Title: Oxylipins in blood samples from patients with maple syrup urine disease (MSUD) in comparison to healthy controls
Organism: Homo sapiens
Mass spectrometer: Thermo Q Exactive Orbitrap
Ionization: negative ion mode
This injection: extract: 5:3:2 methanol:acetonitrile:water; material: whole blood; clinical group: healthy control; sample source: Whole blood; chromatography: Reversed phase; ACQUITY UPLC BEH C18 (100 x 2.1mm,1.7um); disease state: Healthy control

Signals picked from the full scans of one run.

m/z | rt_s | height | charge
452.150 | 154 | 1.6e5 | -
470.161 | 154 | 1.5e5 | -
453.227 | 154 | 1.5e5 | -
408.161 | 154 | 1.1e5 | -
357.062 | 154 | 1.1e5 | -
572.264 | 154 | 2.8e5 | -
680.285 | 154 | 2.7e5 | 1
329.161 | 154 | 2.3e5 | -
469.162 | 154 | 1.6e5 | -
510.284 | 154 | 1.5e5 | -
455.230 | 154 | 1.5e5 | -
251.177 | 154 | 9.0e4 | -
335.102 | 154 | 6.9e5 | 1
287.150 | 154 | 4.1e5 | -
397.072 | 154 | 1.2e5 | -
253.108 | 154 | 1.1e5 | -
327.135 | 155 | 2.7e5 | -
191.118 | 155 | 1.5e5 | -
147.029 | 155 | 1.2e5 | -
411.239 | 156 | 5.9e5 | 1
416.187 | 156 | 3.3e5 | 1
239.090 | 156 | 3.0e5 | -
464.302 | 156 | 2.0e5 | -
389.136 | 156 | 1.7e5 | -
624.339 | 156 | 1.2e5 | -
247.101 | 156 | 9.8e4 | -
221.118 | 156 | 2.8e5 | -
343.140 | 156 | 1.3e5 | -
622.324 | 156 | 1.0e5 | -
417.214 | 156 | 9.6e4 | -
235.101 | 156 | 4.4e5 | -
127.112 | 156 | 2.0e5 | -
425.159 | 156 | 1.1e5 | -
498.192 | 156 | 9.9e4 | -
380.165 | 156 | 9.5e4 | -
173.117 | 157 | 5.1e5 | -
309.171 | 157 | 1.2e5 | -
343.130 | 157 | 9.4e4 | -
492.178 | 157 | 4.6e5 | 1
412.155 | 157 | 1.7e5 | -
239.165 | 157 | 9.6e4 | -
546.248 | 158 | 7.1e5 | 1
597.236 | 158 | 4.1e5 | 1
459.224 | 158 | 3.1e5 | -
618.269 | 158 | 1.2e5 | -
516.238 | 158 | 1.1e5 | -
614.237 | 158 | 1.1e5 | -
558.249 | 158 | 1.0e5 | -
116.034 | 158 | 9.1e4 | -
302.661 | 158 | 3.3e5 | 2
606.329 | 158 | 1.4e5 | -
469.245 | 158 | 1.3e5 | -
274.112 | 158 | 1.1e5 | -
214.048 | 158 | 8.9e4 | -
276.049 | 158 | 7.7e5 | 1
200.129 | 158 | 2.6e5 | -
338.020 | 158 | 2.0e5 | -
245.034 | 158 | 2.0e5 | -
277.112 | 158 | 1.8e5 | -
279.614 | 158 | 1.5e5 | -
266.020 | 158 | 1.4e5 | -
447.262 | 158 | 1.3e5 | -
329.115 | 159 | 4.1e5 | 1
241.144 | 159 | 3.0e5 | -
193.090 | 159 | 1.9e5 | -
469.227 | 159 | 1.5e5 | -
160.975 | 159 | 1.5e5 | -
347.187 | 159 | 1.2e5 | -
127.039 | 159 | 1.2e5 | -
183.063 | 159 | 1.1e5 | -
276.037 | 159 | 1.0e5 | -
435.146 | 159 | 1.6e5 | -
246.905 | 160 | 3.3e5 | -
327.145 | 160 | 1.6e5 | -
484.211 | 160 | 1.5e5 | -
153.127 | 160 | 1.1e5 | -
550.280 | 160 | 5.7e5 | 1
522.189 | 160 | 5.3e5 | 1
244.908 | 160 | 3.4e5 | -
460.213 | 160 | 1.8e5 | -
524.208 | 160 | 1.2e5 | -
461.217 | 160 | 1.2e5 | -
492.237 | 160 | 1.1e5 | -
238.145 | 160 | 1.0e5 | -
283.155 | 160 | 7.8e5 | 1
239.090 | 160 | 2.5e5 | -
488.208 | 160 | 1.6e5 | -
267.160 | 160 | 1.5e5 | -
496.211 | 160 | 1.5e5 | -
220.941 | 160 | 1.5e5 | -
371.190 | 160 | 1.4e5 | -
248.901 | 160 | 1.1e5 | -
335.102 | 161 | 5.8e5 | 1
183.102 | 161 | 3.9e5 | -
415.198 | 161 | 2.5e5 | -
271.155 | 161 | 1.9e5 | -
222.938 | 161 | 1.1e5 | -
602.275 | 161 | 1.0e5 | -
397.072 | 161 | 1.1e5 | -
269.130 | 161 | 1.4e5 | -
211.134 | 162 | 3.3e5 | 1
207.139 | 162 | 1.9e5 | -
330.138 | 162 | 1.7e5 | -
181.086 | 162 | 1.5e5 | -
193.123 | 162 | 1.1e5 | -
203.128 | 162 | 4.5e5 | -
427.216 | 162 | 4.2e5 | 1
223.134 | 162 | 2.9e5 | -
411.203 | 162 | 2.2e5 | -
660.319 | 162 | 2.2e5 | 1
205.123 | 162 | 2.1e5 | -
314.143 | 162 | 1.5e5 | -
498.290 | 162 | 1.4e5 | -
682.301 | 162 | 1.3e5 | -
191.107 | 162 | 1.0e5 | -
532.234 | 163 | 5.7e5 | 1
252.073 | 163 | 1.4e5 | -
554.216 | 163 | 1.1e5 | -
239.119 | 163 | 1.1e5 | -
327.135 | 163 | 2.3e5 | -
311.187 | 163 | 1.7e5 | -
263.106 | 163 | 1.6e5 | -
403.189 | 163 | 1.6e5 | -
329.115 | 163 | 4.1e5 | 1
323.187 | 163 | 1.4e5 | -
166.123 | 163 | 8.9e4 | -
221.118 | 164 | 2.7e5 | -
528.239 | 164 | 2.2e5 | -
401.200 | 164 | 1.6e5 | -
413.218 | 164 | 8.3e5 | 1
568.234 | 164 | 1.7e5 | -
160.975 | 164 | 1.6e5 | -
614.276 | 164 | 9.3e4 | -
373.141 | 165 | 5.7e5 | 1
247.101 | 165 | 2.4e5 | -
257.097 | 165 | 1.6e5 | -
209.085 | 165 | 1.1e5 | -
192.066 | 165 | 6.9e5 | 1
164.947 | 165 | 1.1e5 | -
283.109 | 166 | 9.7e4 | -
343.130 | 166 | 2.8e5 | -
371.125 | 166 | 2.1e5 | -
597.236 | 166 | 1.7e5 | 1
639.247 | 166 | 1.0e5 | -
311.107 | 166 | 1.0e5 | -
399.175 | 166 | 9.3e4 | -
472.213 | 166 | 5.4e5 | 1
638.274 | 166 | 5.2e5 | 1
185.118 | 166 | 4.0e5 | -
229.108 | 166 | 4.0e5 | -
209.118 | 166 | 3.5e5 | -
629.226 | 166 | 3.1e5 | 1
297.096 | 166 | 2.1e5 | -
195.138 | 166 | 1.5e5 | -
169.122 | 167 | 1.8e5 | -
654.240 | 167 | 9.9e4 | -
337.143 | 167 | 5.6e5 | 1
310.164 | 167 | 4.8e5 | 1
516.239 | 167 | 1.8e5 | -
799.358 | 167 | 1.5e5 | -
504.239 | 167 | 1.4e5 | -
287.045 | 167 | 1.1e5 | -
113.096 | 167 | 3.0e5 | -
324.159 | 167 | 2.4e5 | -
496.210 | 167 | 1.5e5 | -
227.090 | 167 | 9.5e4 | -
225.074 | 168 | 3.6e5 | -
179.143 | 168 | 3.0e5 | -
197.118 | 168 | 8.3e5 | 1
199.097 | 168 | 2.8e5 | -
207.102 | 168 | 2.4e5 | -
277.192 | 168 | 2.0e5 | -
223.134 | 168 | 1.8e5 | -
222.113 | 168 | 1.1e5 | -
288.620 | 168 | 1.1e5 | -
431.230 | 168 | 2.2e5 | 1
201.149 | 168 | 9.8e4 | -
646.302 | 169 | 2.2e5 | 1
514.223 | 169 | 2.1e5 | -
540.239 | 169 | 1.6e5 | -
216.132 | 169 | 8.9e4 | -
413.255 | 169 | 6.4e5 | 1
437.217 | 169 | 3.2e5 | 1
616.252 | 169 | 1.8e5 | -
415.235 | 169 | 1.5e5 | -
618.270 | 169 | 9.6e4 | -
325.202 | 169 | 5.9e5 | 1
170.089 | 169 | 2.7e5 | -
522.189 | 169 | 1.8e5 | 1
160.975 | 169 | 1.5e5 | -
385.050 | 169 | 1.4e5 | -
506.253 | 169 | 1.3e5 | -
156.998 | 169 | 1.1e5 | -
514.285 | 170 | 6.2e5 | 1
181.123 | 170 | 2.6e5 | -
494.196 | 170 | 1.0e5 | -
183.138 | 171 | 1.2e5 | -
583.313 | 171 | 1.5e5 | -
464.302 | 171 | 1.5e5 | -
355.249 | 171 | 1.5e5 | -
281.101 | 171 | 5.7e5 | 1
638.332 | 172 | 1.9e5 | 1
268.983 | 172 | 1.7e5 | -
343.071 | 172 | 1.5e5 | -
308.916 | 172 | 1.0e5 | -
288.164 | 172 | 9.6e4 | -
151.112 | 172 | 9.0e4 | -
371.244 | 172 | 4.3e5 | -
592.254 | 172 | 4.3e5 | 1
301.166 | 172 | 3.1e5 | 1
223.097 | 172 | 2.2e5 | -
343.130 | 172 | 1.3e5 | -
283.117 | 172 | 1.2e5 | -
179.107 | 172 | 9.6e4 | -
435.216 | 172 | 3.6e5 | 1
636.316 | 172 | 2.8e5 | 1
250.145 | 172 | 9.3e4 | -
265.145 | 173 | 5.1e5 | 1
311.223 | 173 | 1.3e5 | -
251.096 | 173 | 2.1e5 | -
249.113 | 173 | 6.7e5 | 1
372.248 | 173 | 1.1e5 | -
183.102 | 174 | 3.2e5 | -
301.061 | 174 | 3.4e5 | -
195.099 | 174 | 2.2e5 | -
253.145 | 174 | 1.6e5 | -
307.078 | 174 | 1.1e5 | -
369.048 | 174 | 1.0e5 | -
571.349 | 174 | 9.9e4 | -
528.264 | 175 | 7.9e5 | 1
263.628 | 175 | 5.2e5 | 2
237.074 | 175 | 1.6e5 | -
692.284 | 175 | 1.6e5 | 1
285.083 | 175 | 1.6e5 | -
160.975 | 175 | 1.5e5 | -
249.150 | 175 | 1.3e5 | -
399.239 | 175 | 1.0e5 | -
139.112 | 175 | 2.3e5 | -
165.128 | 175 | 1.2e5 | -
171.138 | 175 | 1.1e5 | -
197.118 | 176 | 5.1e5 | 1
619.310 | 176 | 2.8e5 | -
684.318 | 176 | 3.0e5 | 1
394.232 | 176 | 2.7e5 | -
437.162 | 176 | 1.9e5 | -
565.302 | 177 | 1.1e5 | -
160.975 | 177 | 1.6e5 | -
574.279 | 178 | 4.2e5 | 1
241.106 | 178 | 3.1e5 | -
640.291 | 178 | 2.1e5 | 1
199.133 | 178 | 2.0e5 | -
273.128 | 178 | 1.5e5 | -
439.234 | 178 | 1.2e5 | -
127.075 | 178 | 9.4e4 | -
303.076 | 178 | 9.1e4 | -
283.109 | 178 | 1.7e5 | -
259.101 | 178 | 9.8e4 | -
371.190 | 179 | 2.2e5 | -
172.105 | 179 | 2.0e5 | -
466.165 | 179 | 1.9e5 | -
273.117 | 179 | 1.1e5 | -
433.185 | 179 | 9.4e4 | -
516.295 | 179 | 3.7e5 | 1
179.071 | 179 | 1.5e5 | -
160.975 | 180 | 1.6e5 | -
331.192 | 180 | 1.6e5 | -
385.178 | 180 | 1.0e5 | -
567.318 | 180 | 9.2e4 | -
624.339 | 180 | 6.5e5 | 1
213.149 | 180 | 3.7e5 | 1
311.666 | 180 | 3.0e5 | 2
373.202 | 180 | 1.4e5 | -
285.171 | 180 | 1.0e5 | -
301.166 | 180 | 2.7e5 | -
556.234 | 180 | 2.4e5 | -
538.223 | 180 | 2.4e5 | 1
524.244 | 180 | 2.0e5 | 1
578.311 | 180 | 1.9e5 | -
355.249 | 180 | 1.5e5 | -
492.178 | 180 | 9.5e4 | -
613.360 | 181 | 4.3e5 | 1
395.207 | 181 | 3.9e5 | 1
343.130 | 181 | 2.0e5 | -
488.244 | 181 | 1.4e5 | -
167.107 | 181 | 1.3e5 | -
600.296 | 181 | 9.9e4 | -
253.106 | 181 | 1.2e5 | -
263.628 | 182 | 4.5e5 | 2
550.247 | 182 | 9.3e4 | -
528.264 | 182 | 7.5e5 | 1
659.172 | 182 | 7.3e5 | 1
165.128 | 182 | 1.1e5 | -
397.222 | 182 | 6.8e5 | 1
365.210 | 182 | 1.6e5 | -
387.193 | 182 | 1.3e5 | -
362.173 | 182 | 1.2e5 | -
283.637 | 182 | 1.1e5 | -
165.091 | 182 | 1.0e5 | -
299.187 | 182 | 8.9e4 | -
656.287 | 183 | 6.9e5 | 1
249.117 | 183 | 5.0e5 | 1
530.253 | 183 | 2.4e5 | 1
366.201 | 183 | 2.3e5 | -
290.197 | 183 | 1.5e5 | -
493.241 | 183 | 9.7e4 | -
678.269 | 183 | 9.4e4 | -
251.129 | 183 | 2.5e5 | -
417.190 | 183 | 1.0e5 | -
672.318 | 183 | 5.8e5 | 1
476.244 | 183 | 5.4e5 | 1
498.228 | 183 | 1.0e5 | -
539.250 | 183 | 9.3e4 | -
502.223 | 184 | 2.7e5 | 1
261.117 | 184 | 2.4e5 | -
188.884 | 184 | 1.1e5 | -
552.258 | 185 | 1.7e5 | -
506.253 | 185 | 1.3e5 | -
586.293 | 185 | 1.3e5 | -
567.318 | 185 | 1.2e5 | -
311.104 | 185 | 9.3e4 | -
465.250 | 185 | 2.9e5 | 1
484.328 | 185 | 1.5e5 | -
295.228 | 185 | 1.5e5 | -
307.192 | 185 | 1.2e5 | -
528.238 | 185 | 1.1e5 | -
236.129 | 185 | 9.9e4 | -
195.102 | 186 | 7.3e5 | 1
261.075 | 186 | 3.6e5 | -
307.080 | 186 | 2.1e5 | -
160.975 | 186 | 1.8e5 | -
466.165 | 186 | 1.5e5 | -
323.045 | 186 | 1.2e5 | -
327.135 | 186 | 3.5e5 | 1
159.978 | 186 | 2.5e5 | -
512.207 | 186 | 1.7e5 | -
511.291 | 186 | 4.1e5 | 1
223.134 | 186 | 3.3e5 | -
510.285 | 186 | 3.1e5 | -
367.159 | 186 | 2.6e5 | 1
184.079 | 186 | 2.4e5 | -
180.972 | 186 | 1.1e5 | -
470.197 | 186 | 1.0e5 | -
281.140 | 187 | 4.4e5 | 1
343.130 | 187 | 2.7e5 | 1
226.966 | 187 | 1.9e5 | -
160.975 | 187 | 1.7e5 | -
192.882 | 187 | 1.4e5 | -
191.883 | 187 | 1.3e5 | -
642.307 | 187 | 9.6e4 | -
536.227 | 187 | 1.0e5 | -
646.322 | 187 | 9.3e4 | -
624.339 | 187 | 6.9e5 | 1
311.666 | 187 | 2.1e5 | 2
288.937 | 188 | 2.0e5 | -
461.221 | 188 | 1.5e5 | -
494.290 | 188 | 1.1e5 | -
453.250 | 188 | 9.3e4 | -
500.279 | 188 | 8.9e4 | -
471.260 | 188 | 8.9e4 | -
532.290 | 188 | 6.4e5 | 1
221.118 | 188 | 3.5e5 | -
400.183 | 188 | 1.4e5 | -
474.228 | 188 | 1.4e5 | -
522.261 | 188 | 1.2e5 | -
256.192 | 188 | 1.1e5 | -
594.262 | 188 | 9.1e4 | -
178.948 | 188 | 1.1e5 | -
310.931 | 189 | 1.2e5 | -
385.206 | 189 | 9.5e4 | -
433.200 | 189 | 9.4e4 | -
443.229 | 189 | 7.1e5 | 1
492.237 | 189 | 5.2e5 | 1
207.102 | 189 | 3.4e5 | -
194.883 | 189 | 1.9e5 | -
280.622 | 189 | 1.6e5 | 2
512.244 | 189 | 8.9e4 | -
630.307 | 190 | 4.5e5 | 1
151.112 | 190 | 2.0e5 | -
160.975 | 190 | 1.7e5 | -
614.276 | 190 | 1.6e5 | 1
664.310 | 190 | 1.1e5 | -
673.289 | 190 | 9.2e4 | -
427.216 | 190 | 1.9e5 | -
263.129 | 190 | 1.5e5 | -
253.106 | 190 | 1.3e5 | -
149.132 | 190 | 1.1e5 | -
295.132 | 191 | 1.3e5 | -
180.102 | 191 | 3.6e5 | -
443.156 | 191 | 3.4e5 | 1
215.165 | 191 | 1.4e5 | -
631.242 | 192 | 5.3e5 | 1
395.190 | 192 | 2.9e5 | 1
291.128 | 192 | 1.5e5 | -
321.171 | 192 | 1.3e5 | -
476.243 | 192 | 8.9e4 | -
273.117 | 192 | 5.6e5 | 1
153.091 | 192 | 4.4e5 | 1
242.943 | 192 | 3.3e5 | -
129.091 | 192 | 2.6e5 | -
337.164 | 192 | 1.2e5 | -
